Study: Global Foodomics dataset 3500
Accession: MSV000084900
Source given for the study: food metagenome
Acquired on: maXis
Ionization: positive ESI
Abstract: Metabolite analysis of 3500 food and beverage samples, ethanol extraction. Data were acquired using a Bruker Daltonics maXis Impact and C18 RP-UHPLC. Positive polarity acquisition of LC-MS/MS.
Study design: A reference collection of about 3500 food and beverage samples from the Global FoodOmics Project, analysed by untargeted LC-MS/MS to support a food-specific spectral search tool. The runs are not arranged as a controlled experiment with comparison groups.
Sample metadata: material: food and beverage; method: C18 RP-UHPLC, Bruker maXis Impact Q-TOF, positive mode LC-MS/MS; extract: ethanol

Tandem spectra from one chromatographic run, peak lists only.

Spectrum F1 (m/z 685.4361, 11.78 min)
over 30%: 685.436.

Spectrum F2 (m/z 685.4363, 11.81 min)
over 30%: 685.435.

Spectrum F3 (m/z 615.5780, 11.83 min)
over 30%: 615.580. up to 10%: 613.532.

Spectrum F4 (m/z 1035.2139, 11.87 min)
over 30%: 1035.213. 10 to 30%: 283.263. up to 10%: 1032.740.

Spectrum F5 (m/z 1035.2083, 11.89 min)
over 30%: 1035.211. 10 to 30%: 283.261. up to 10%: 311.290,990.684.

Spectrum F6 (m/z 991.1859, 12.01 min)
over 30%: 991.186. up to 10%: 283.263.

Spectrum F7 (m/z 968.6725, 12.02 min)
over 30%: 968.670. 10 to 30%: 283.264. up to 10%: 641.517.

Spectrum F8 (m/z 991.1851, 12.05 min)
over 30%: 991.186. 10 to 30%: 283.263. up to 10%: 284.270,311.293,907.605,908.589,988.705.

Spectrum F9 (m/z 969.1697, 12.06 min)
over 30%: 969.170. up to 10%: 283.263,311.296,886.581.

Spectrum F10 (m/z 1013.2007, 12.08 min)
over 30%: 1013.197. 10 to 30%: 283.262. up to 10%: 255.234,284.261,929.643,1010.732,1011.225.

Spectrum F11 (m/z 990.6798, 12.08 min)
over 30%: 990.682. 10 to 30%: 283.262. up to 10%: 284.266,311.298,907.594.

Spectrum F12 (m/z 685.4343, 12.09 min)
over 30%: 615.496,685.435. 10 to 30%: 616.501. up to 10%: 617.503,682.438,682.567.

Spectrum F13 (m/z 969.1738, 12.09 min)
over 30%: 969.171. up to 10%: 255.230,283.263,284.265,885.581,886.079,966.644.

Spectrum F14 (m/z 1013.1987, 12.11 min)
over 30%: 1013.198. up to 10%: 283.263,284.266,641.511.

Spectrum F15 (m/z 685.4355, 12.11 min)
over 30%: 685.433. 10 to 30%: 615.496. up to 10%: 616.497.

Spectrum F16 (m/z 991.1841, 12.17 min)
over 30%: 991.185. 10 to 30%: 283.261. up to 10%: 284.265,311.270,311.297,988.682,989.656.

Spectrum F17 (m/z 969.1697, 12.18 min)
over 30%: 969.171. up to 10%: 283.263,284.268,967.632.

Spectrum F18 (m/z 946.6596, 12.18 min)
over 30%: 946.656. 10 to 30%: 283.262. up to 10%: 284.265.

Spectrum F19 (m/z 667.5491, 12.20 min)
over 30%: 667.549. 10 to 30%: 311.295. up to 10%: 283.269,312.298.

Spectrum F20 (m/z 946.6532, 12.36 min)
over 30%: 946.659. 10 to 30%: 283.263. up to 10%: 942.623.

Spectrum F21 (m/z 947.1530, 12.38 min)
over 30%: 947.160. up to 10%: 283.261,284.264.

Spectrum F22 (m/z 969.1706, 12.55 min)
over 30%: 969.172. up to 10%: 283.260,966.686.

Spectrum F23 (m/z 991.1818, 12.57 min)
over 30%: 991.183. up to 10%: 283.262,284.267.

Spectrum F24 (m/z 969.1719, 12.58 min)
over 30%: 969.171. up to 10%: 283.264,284.264,967.630.

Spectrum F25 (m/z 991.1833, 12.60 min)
over 30%: 991.185. up to 10%: 283.260.

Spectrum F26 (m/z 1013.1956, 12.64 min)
over 30%: 1013.197. up to 10%: 283.263.

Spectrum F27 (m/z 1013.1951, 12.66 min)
over 30%: 1013.197. up to 10%: 283.257,947.171.

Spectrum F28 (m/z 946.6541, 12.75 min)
over 30%: 946.657. up to 10%: 283.261,339.284.

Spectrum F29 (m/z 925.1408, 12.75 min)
over 30%: 925.142. up to 10%: 283.263,921.623,922.117.

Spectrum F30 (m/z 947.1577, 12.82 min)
over 30%: 947.159. up to 10%: 158.963,283.263,943.628,944.128,944.620.

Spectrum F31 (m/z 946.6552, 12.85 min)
over 30%: 946.657. up to 10%: 283.261,943.641,944.146,944.640.

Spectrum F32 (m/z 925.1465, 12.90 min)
over 30%: 925.144. up to 10%: 283.264,284.262,921.591,922.100,922.617.

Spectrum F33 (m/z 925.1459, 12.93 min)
over 30%: 925.143. up to 10%: 283.259,921.606,922.111,922.593,923.114.
